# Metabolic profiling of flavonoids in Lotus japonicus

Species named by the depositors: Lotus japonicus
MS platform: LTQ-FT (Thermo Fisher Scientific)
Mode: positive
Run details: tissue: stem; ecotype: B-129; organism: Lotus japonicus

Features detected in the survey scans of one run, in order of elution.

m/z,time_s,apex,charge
570.3293,575,2.2e4,-
405.4586,575,8.7e3,-
224.1855,575,5.2e3,-
305.1430,575,4.7e3,-
1140.5800,575,4.5e3,-
236.1129,587,6.6e3,-
230.9898,594,1.5e4,-
557.1203,594,5.8e3,-
1124.7441,594,4.1e3,-
235.1805,598,2.1e4,-
423.0083,598,1.3e4,-
617.0881,598,1.1e4,-
304.6442,598,7.8e3,-
305.1415,598,5.1e3,-
407.0309,602,3.1e4,-
550.8489,602,1.7e4,-
365.1056,602,1.3e4,-
1127.6913,602,6.6e3,-
407.0435,602,6.4e3,-
230.9901,606,2.4e4,-
599.0581,606,1.9e4,-
601.1099,606,1.1e4,-
438.9806,606,1.1e4,-
215.0163,606,1.0e4,-
404.0351,606,9.9e3,-
409.0197,606,9.7e3,-
374.8907,606,5.9e3,-
367.2337,606,3.6e3,-
816.9851,610,1.1e4,-
437.9733,610,9.4e3,-
207.1591,610,6.1e3,-
1124.6071,610,5.7e3,-
294.2639,614,1.7e4,-
376.0333,614,1.2e4,-
559.3615,614,5.9e3,-
252.2171,614,4.7e3,-
378.0301,618,1.2e4,-
551.3432,618,5.6e3,-
224.1854,618,4.5e3,-
360.1502,622,1.1e4,-
